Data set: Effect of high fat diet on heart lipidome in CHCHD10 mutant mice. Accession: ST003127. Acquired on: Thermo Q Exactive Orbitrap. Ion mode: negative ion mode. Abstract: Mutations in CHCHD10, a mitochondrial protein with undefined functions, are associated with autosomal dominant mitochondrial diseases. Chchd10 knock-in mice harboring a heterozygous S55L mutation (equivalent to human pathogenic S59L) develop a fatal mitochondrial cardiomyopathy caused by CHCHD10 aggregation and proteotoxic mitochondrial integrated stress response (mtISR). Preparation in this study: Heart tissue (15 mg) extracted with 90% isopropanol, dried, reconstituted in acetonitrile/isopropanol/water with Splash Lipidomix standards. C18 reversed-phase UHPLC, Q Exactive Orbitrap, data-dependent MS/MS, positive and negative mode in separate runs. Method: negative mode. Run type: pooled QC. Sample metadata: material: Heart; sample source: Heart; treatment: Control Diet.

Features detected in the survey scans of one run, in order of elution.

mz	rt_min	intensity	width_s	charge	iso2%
658.5455	20.68	9.7e4	11	-	-
1007.7004	20.68	9.4e4	9	1	-
695.5467	20.68	9.0e4	25	-	-
770.5322	20.71	1.5e5	14	1	-
1320.1172	20.71	1.2e5	8	1	-
1370.1322	20.71	1.2e5	6	1	76
242.1758	20.71	9.4e4	12	-	-
1383.8720	20.73	8.1e5	11	1	39
872.6823	20.73	4.3e5	12	1	-
993.6497	20.73	3.2e5	11	1	-
942.6476	20.73	2.9e5	11	1	-
909.6427	20.73	1.6e5	11	-	-
692.3409	20.73	1.5e5	6	-	-
966.6644	20.73	1.0e5	9	-	-
481.1618	20.73	9.2e4	24	-	-
998.7533	20.76	5.2e5	12	1	17
705.5788	20.76	4.9e5	11	1	-
796.5480	20.76	4.5e5	14	1	-
1541.2370	20.76	4.4e5	9	1	59
915.6382	20.76	3.4e5	8	-	-
1591.2515	20.76	3.0e5	9	1	84
941.6353	20.76	2.5e5	9	-	-
214.4214	20.76	2.3e5	9	-	-
987.6351	20.76	2.0e5	11	1	-
824.6030	20.76	1.8e5	12	1	-
678.5602	20.76	1.7e5	11	-	-
1407.5580	20.76	1.5e5	8	2	-
971.6533	20.76	1.3e5	9	1	-
214.6723	20.76	9.8e4	9	-	-
767.5789	20.76	9.7e4	9	-	-
928.6261	20.78	5.9e5	17	1	25
870.6216	20.78	5.5e5	14	1	33
857.7615	20.78	4.7e5	12	-	-
857.7443	20.78	3.7e5	8	-	-
902.6094	20.78	3.5e5	9	1	-
898.6537	20.78	9.3e4	14	-	-
1002.7191	20.78	8.5e4	15	-	-
1163.7506	20.81	9.7e5	19	1	33
910.6547	20.81	4.3e5	10	-	-
851.6132	20.81	3.2e5	15	1	26
863.6864	20.81	2.8e5	7	1	-
1515.2214	20.81	2.8e5	11	1	69
819.6614	20.81	2.5e5	9	1	-
1000.7186	20.81	9.0e4	6	2	-
814.6411	20.83	6.7e5	9	1	18
846.6661	20.83	4.6e5	9	-	-
1565.2346	20.83	1.9e5	7	1	-
750.5808	20.83	1.5e5	12	1	-
851.6560	20.83	1.2e5	17	-	-
790.5968	20.83	8.7e4	13	-	-
640.5332	20.83	8.5e4	7	-	-
832.7458	20.86	3.1e5	11	-	-
207.9174	20.86	2.6e5	10	-	-
883.6923	20.86	2.0e5	12	1	-
1395.0485	20.86	1.9e5	7	-	-
1381.0410	20.86	1.5e5	9	2	-
962.6191	20.86	1.5e5	9	-	-
945.6389	20.86	1.4e5	12	1	-
987.7094	20.86	1.4e5	11	2	-
208.1682	20.86	1.0e5	9	-	-
1531.2141	20.86	1.0e5	11	1	-
253.1441	20.86	8.1e4	7	-	-
972.7389	20.88	7.1e5	11	1	19
784.5854	20.88	3.0e5	15	1	-
294.1788	20.88	1.1e5	65	-	-
832.7691	20.88	1.0e5	8	-	-
473.2820	20.88	1.0e5	9	-	-
912.6702	20.90	6.0e5	9	-	-
704.5605	20.90	4.4e5	7	-	-
894.6218	20.90	2.7e5	13	1	-
979.5904	20.90	1.2e5	7	1	61
967.6343	20.93	3.8e5	16	-	-
915.6237	20.93	3.1e5	11	-	-
914.6758	20.93	1.1e5	5	-	-
969.6422	20.93	8.1e4	12	-	-
916.6363	20.94	4.6e5	15	1	14
961.6187	20.94	2.9e5	11	-	-
840.6565	20.94	2.5e5	14	1	-
1567.2461	20.94	1.8e5	12	1	-
870.6645	20.94	1.2e5	11	-	-
798.5626	20.94	1.2e5	19	-	-
889.6176	20.96	2.6e5	14	1	41
792.5920	20.96	2.0e5	13	1	-
984.6237	20.96	1.2e5	11	1	-
822.5650	20.98	2.5e5	8	1	-
1040.7263	20.98	1.2e5	14	-	-
955.6433	20.98	8.2e4	15	-	-
983.6113	20.98	8.1e4	13	-	-
612.5573	20.99	1.0e6	8	1	9
1215.7817	20.99	7.5e5	25	1	27
629.5479	20.99	5.4e5	8	1	-
968.6380	20.99	1.8e5	13	-	-
993.6503	21.01	1.9e5	17	-	-
839.5574	21.01	8.7e4	15	-	-
1211.7483	21.03	4.1e5	15	1	-
1031.7325	21.03	2.7e5	13	1	26
903.6458	21.03	8.6e4	11	1	-
769.6233	21.04	5.3e5	9	1	-
954.6419	21.04	1.2e5	11	-	-
900.5966	21.04	1.0e5	26	1	-
1395.3453	21.07	1.9e5	8	1	-
750.5819	21.07	1.3e5	9	-	-
1412.3372	21.07	9.1e4	7	1	-
614.5282	21.09	9.7e5	9	1	33
848.6169	21.09	4.6e5	7	1	-
737.5947	21.09	2.6e5	13	1	-
692.5443	21.09	2.2e5	10	1	-
673.5737	21.09	2.2e5	15	1	-
866.5906	21.09	1.6e5	12	1	-
1398.3446	21.09	1.6e5	8	1	49
578.5499	21.09	1.4e5	10	1	-
738.5355	21.09	1.4e5	6	-	-
938.6850	21.09	9.5e4	8	-	-
824.5769	21.09	8.0e4	13	-	-
756.5887	21.12	9.9e5	18	1	13
676.5884	21.12	5.8e5	18	1	15
656.5840	21.12	4.7e5	16	1	-
907.6940	21.12	3.8e5	11	1	26
726.5807	21.12	2.0e5	9	1	-
872.5782	21.12	1.8e5	11	1	-
908.5623	21.12	1.5e5	13	1	-
694.5815	21.12	1.5e5	7	-	-
835.5822	21.12	1.5e5	11	1	-
666.5598	21.12	1.4e5	7	-	-
1463.9587	21.12	1.4e5	21	1	-
765.6380	21.12	1.2e5	10	1	-
944.6643	21.12	9.1e4	13	-	-
810.6032	21.12	8.3e4	9	-	-
727.5453	21.12	8.2e4	18	-	-
840.5743	21.15	7.8e5	11	1	15
814.5580	21.15	4.6e5	9	1	19
763.6098	21.15	3.5e5	16	1	-
876.6782	21.15	3.3e5	11	-	-
743.6081	21.15	2.4e5	10	1	-
928.6811	21.15	2.2e5	10	-	-
831.5527	21.15	2.1e5	10	1	-
610.6019	21.15	1.9e5	8	-	-
959.6746	21.15	1.6e5	10	-	-
875.7284	21.15	1.4e5	11	1	-
809.5679	21.15	1.3e5	7	1	-
830.5436	21.15	1.1e5	11	-	-
646.5548	21.15	1.1e5	14	-	-
249.9778	21.15	1.0e5	92	-	-
1164.0893	21.15	9.5e4	5	-	-
822.6022	21.17	9.8e5	10	1	-
750.6364	21.17	7.9e5	11	1	15
1004.7258	21.17	6.1e5	10	1	22
857.5666	21.17	3.5e5	11	1	-
742.5758	21.17	2.8e5	13	-	-
564.5541	21.17	2.1e5	8	-	-
721.5414	21.17	1.4e5	8	1	-
889.7439	21.17	1.3e5	10	1	-
709.5515	21.17	1.2e5	9	-	-
865.5705	21.17	8.4e4	12	-	-
882.5459	21.17	8.1e4	10	-	-
890.5883	21.17	8.0e4	9	-	-
718.5613	21.19	2.1e5	11	-	-
764.5524	21.19	1.2e5	11	-	-
691.4634	21.19	1.1e5	7	-	-
1239.7776	21.19	1.1e5	30	1	-
640.5441	21.21	8.5e5	11	-	-
1465.9680	21.21	6.4e5	356	-	-
1180.7929	21.21	3.2e5	9	1	25
563.5504	21.21	2.9e5	11	-	-
848.5788	21.21	2.1e5	9	1	-
939.6810	21.21	1.4e5	14	-	-
703.5685	21.21	1.1e5	17	-	-
791.6523	21.21	1.0e5	8	1	-
1203.7820	21.21	9.6e4	16	-	-
891.5888	21.21	9.2e4	14	-	-
871.6617	21.22	8.1e5	9	1	23
844.6445	21.22	7.3e5	9	-	-
922.6588	21.22	3.2e5	9	1	61
604.5656	21.22	1.2e5	8	1	-
808.6634	21.22	1.1e5	8	-	-
743.5789	21.22	1.1e5	13	-	-
716.5599	21.22	9.2e4	9	-	-
1241.7962	21.22	9.1e4	20	-	-
835.5335	21.22	9.0e4	30	-	-
1237.7607	21.22	8.3e4	20	-	-
824.6157	21.23	3.7e5	14	1	-
719.5641	21.23	1.5e5	11	-	-
851.6646	21.23	1.4e5	12	-	-
995.7517	21.23	1.4e5	8	1	-
969.6521	21.23	9.4e4	7	-	-
789.6254	21.26	2.6e5	15	1	-
901.6635	21.26	2.4e5	10	1	-
823.6453	21.26	1.7e5	7	-	-
1081.7486	21.26	1.2e5	15	1	-
896.6425	21.28	6.3e5	10	1	27
877.7042	21.28	4.1e5	9	1	17
693.5788	21.28	2.7e5	13	-	-
856.6255	21.28	2.2e5	9	1	-
782.6515	21.28	1.8e5	10	1	-
969.7362	21.30	3.1e5	11	1	22
947.6434	21.30	1.1e5	10	1	-
828.5765	21.30	8.0e4	26	-	-
785.6488	21.33	6.7e5	11	1	13
981.6509	21.33	5.0e5	11	1	15
930.6527	21.33	4.5e5	11	1	16
858.6238	21.33	4.1e5	15	1	-
929.6357	21.33	2.2e5	11	-	-
1054.7436	21.33	1.8e5	12	1	45
975.6332	21.33	1.6e5	10	1	-
959.6557	21.33	1.5e5	11	-	-
998.6401	21.33	1.3e5	12	1	-
700.6099	21.33	9.9e4	8	1	-
686.5765	21.33	9.8e4	9	-	-
920.6273	21.33	9.8e4	9	-	-
922.6954	21.33	9.4e4	12	-	-
1049.6387	21.33	8.8e4	16	1	-
1165.7667	21.35	9.2e5	14	1	24
986.7544	21.35	6.4e5	11	1	19
903.6346	21.35	3.0e5	12	1	37
726.6268	21.35	1.3e5	15	1	-
211.4216	21.35	1.2e5	9	-	-
971.6208	21.35	1.0e5	12	1	-
717.5997	21.37	1.5e5	10	1	-
744.5897	21.37	9.1e4	11	1	-
600.8962	21.37	8.9e4	17	-	-
690.5811	21.37	8.3e4	6	-	-
782.6070	21.39	6.0e5	11	1	-
633.8854	21.39	1.7e5	22	-	-
706.5273	21.39	1.2e5	6	1	-
716.5965	21.39	1.0e5	7	-	-
773.3983	21.39	1.0e5	9	-	-
634.8814	21.40	3.5e5	26	-	-
679.5079	21.40	1.6e5	6	1	34
768.3973	21.40	1.3e5	8	-	-
765.3950	21.40	9.7e4	7	1	84
603.8928	21.40	9.1e4	15	-	-
311.1686	21.41	8.9e5	22	1	-
893.6670	21.41	6.5e5	7	1	24
339.1997	21.41	6.5e5	20	1	-
962.6880	21.41	1.8e5	10	1	-
769.3953	21.41	1.6e5	9	1	-
811.6228	21.41	1.1e5	10	-	-
650.9499	21.41	9.3e4	22	1	-
614.5287	21.41	8.3e4	10	-	-
325.1842	21.42	8.5e5	23	1	6
297.1529	21.42	3.1e5	14	1	-
771.3966	21.42	2.0e5	8	1	-
874.5960	21.42	1.5e5	10	1	-
473.2828	21.42	1.0e5	15	1	-
254.0645	21.43	3.5e5	23	1	-
900.6721	21.43	3.2e5	8	-	-
265.1479	21.43	1.9e5	12	-	-
1487.3572	21.43	1.9e5	6	1	91
769.3536	21.43	1.8e5	5	1	-
795.4126	21.43	1.8e5	8	1	109
635.8820	21.43	1.6e5	18	-	-
655.5082	21.43	1.5e5	5	1	35
682.5292	21.43	1.0e5	6	1	-
885.5502	21.44	2.1e5	5	1	-
1469.3658	21.44	1.5e5	6	1	-
1486.3551	21.44	1.2e5	6	-	-
794.4130	21.44	1.2e5	11	-	-
1057.7484	21.44	1.1e5	12	1	-
627.5324	21.44	1.0e5	6	-	-
896.6801	21.44	9.3e4	6	-	-
888.6317	21.44	9.2e4	8	-	-
601.8957	21.44	8.6e4	23	-	-
395.1433	21.45	9.4e4	19	-	-
271.0547	21.47	2.5e5	22	-	-
791.4125	21.47	1.0e5	8	1	-
848.6172	21.47	8.7e4	7	-	-
799.4144	21.47	8.4e4	8	-	-
636.8792	21.48	1.1e5	24	-	-
713.6057	21.48	8.3e4	7	-	-
1219.8038	21.49	8.8e4	15	-	-
1217.7971	21.50	2.8e5	21	-	-
1139.7519	21.50	2.2e5	9	1	28
1213.7644	21.51	2.4e5	18	1	-
808.6220	21.53	6.7e5	11	1	17
760.5865	21.53	1.8e5	9	1	-
1018.7412	21.56	8.9e5	9	1	18
770.4475	21.56	1.3e5	9	1	-
904.7438	21.56	1.2e5	8	1	-
768.4493	21.56	1.1e5	9	-	-
1086.7280	21.56	1.1e5	8	-	-
906.6620	21.56	8.3e4	6	-	-
592.5649	21.57	1.0e6	10	1	10
706.5600	21.57	9.8e5	11	1	-
779.6517	21.57	9.4e5	9	1	18
804.5816	21.57	7.2e5	10	1	-
759.5988	21.57	3.3e5	11	-	-
831.6878	21.57	3.0e5	10	-	-
918.7599	21.57	1.3e5	8	1	-
764.4491	21.57	1.2e5	6	-	-
733.4948	21.57	9.8e4	7	-	-
737.4896	21.57	8.9e4	9	-	-
639.0000	21.57	8.8e4	7	-	-
820.4811	21.57	8.6e4	8	-	-
752.5502	21.59	9.0e5	8	1	15
644.5956	21.59	5.3e5	10	1	13
786.6019	21.59	2.5e5	12	1	-
757.6231	21.59	1.1e5	9	-	-
596.5626	21.59	9.5e4	7	-	-
696.6153	21.59	8.6e4	19	-	-
836.6161	21.60	2.6e5	9	1	-
905.6589	21.60	1.7e5	9	-	-
972.7365	21.60	1.3e5	10	1	-
717.4322	21.60	1.2e5	9	1	74
822.4791	21.60	8.5e4	8	-	-
622.5776	21.62	4.8e5	8	-	-
824.5799	21.62	2.2e5	9	1	-
1218.8007	21.62	2.1e5	19	-	-
1466.9734	21.62	2.0e5	119	1	-
830.6723	21.62	1.7e5	10	-	-
841.5697	21.62	1.4e5	8	-	-
879.6472	21.62	1.4e5	4	1	-
794.4663	21.62	1.4e5	4	-	-
670.5989	21.62	1.3e5	10	1	-
796.4643	21.62	1.2e5	6	-	-
1350.1657	21.62	1.1e5	6	1	-
956.6580	21.62	1.0e5	10	1	-
886.7504	21.62	8.3e4	9	-	-
885.7064	21.64	7.4e5	8	1	15
778.5668	21.64	7.2e5	10	1	13
618.5803	21.64	7.1e5	9	1	-
938.6854	21.64	5.2e5	8	1	-
833.6110	21.64	1.6e5	6	-	-
798.5626	21.64	1.6e5	6	-	-
845.6099	21.64	9.0e4	10	-	-
790.4656	21.64	8.8e4	6	-	-
759.5099	21.64	8.5e4	5	-	-
847.6911	21.66	7.9e5	11	1	14
623.5768	21.66	3.2e5	8	-	-
802.5582	21.66	1.8e5	5	-	-
720.3709	21.66	1.4e5	7	-	-
944.7740	21.66	8.5e4	8	-	-
910.6604	21.68	2.2e5	8	-	-
784.6216	21.68	1.7e5	23	-	-
874.6992	21.69	4.5e5	9	1	-
1480.2832	21.69	1.0e5	6	-	-
975.6711	21.69	9.1e4	7	-	-
805.6680	21.70	9.1e5	10	1	18
1007.7319	21.70	4.9e5	14	1	26
873.6429	21.70	4.9e5	14	-	-
833.6478	21.70	1.3e5	7	-	-
940.6969	21.70	1.2e5	11	-	-
983.7512	21.70	1.1e5	8	-	-
763.5068	21.70	8.3e4	10	-	-
800.6669	21.71	5.6e5	8	-	-
852.6632	21.71	3.9e5	12	1	-
859.7775	21.71	3.2e5	9	-	-
918.6548	21.71	2.3e5	12	-	-
875.6364	21.71	2.0e5	7	-	-
812.6160	21.71	1.7e5	7	1	-
1543.3837	21.71	1.3e5	6	-	-
990.6547	21.71	1.2e5	10	1	-
1004.6176	21.71	1.0e5	9	-	-
1563.3710	21.71	9.8e4	6	-	-
686.5765	21.72	1.9e5	10	1	-
1561.3745	21.72	1.2e5	6	-	-
1063.6557	21.72	9.7e4	13	-	-
1573.2937	21.72	8.1e4	7	-	-
943.6509	21.73	2.7e5	8	-	-
1083.7640	21.73	1.3e5	19	-	-
664.5424	21.73	1.1e5	11	2	-
874.6325	21.74	4.1e5	8	-	-
917.6502	21.74	4.1e5	12	-	-
801.6715	21.74	1.9e5	8	-	-
1544.3839	21.74	1.7e5	7	1	-
834.6444	21.74	1.5e5	9	-	-
1147.7790	21.74	1.3e5	9	1	61
309.1707	21.74	9.9e4	40	-	-
984.7526	21.74	8.1e4	7	-	-
872.6384	21.74	9.8e5	15	-	-
944.6673	21.74	7.0e5	13	1	-
749.5878	21.74	5.6e5	7	1	-
911.6601	21.74	2.6e5	9	1	-
989.6498	21.74	2.6e5	7	-	-
1068.7566	21.74	2.4e5	13	1	37
919.6485	21.74	2.1e5	12	1	-
832.6459	21.74	2.0e5	7	-	-
214.9254	21.74	1.5e5	8	-	-
1562.3701	21.74	1.1e5	5	-	-
1125.8612	21.74	1.0e5	7	1	-
1007.6217	21.74	1.0e5	8	1	-
1005.6195	21.74	9.1e4	8	-	-
714.6260	21.74	8.9e4	8	-	-
1002.6262	21.74	8.1e4	8	-	-
995.6661	21.76	4.9e5	13	1	28
973.6700	21.76	2.0e5	12	1	-
1046.6264	21.76	1.3e5	12	1	-
1084.7678	21.76	9.3e4	18	-	-
1052.7691	21.77	1.7e5	10	1	-
1072.7593	21.77	8.5e4	8	-	-
946.6742	21.78	1.1e5	11	-	-
914.6865	21.80	9.0e5	9	1	20
1012.6560	21.80	1.8e5	15	1	18
985.6359	21.80	1.2e5	11	1	40
931.6776	21.80	8.3e4	9	-	-
1085.7465	21.80	8.2e4	11	-	-
961.6579	21.81	2.1e5	11	1	-
934.6388	21.81	1.5e5	13	1	-
1057.7484	21.84	2.3e5	8	-	-
727.6211	21.85	6.4e5	7	1	13
826.6343	21.85	4.8e5	9	1	-
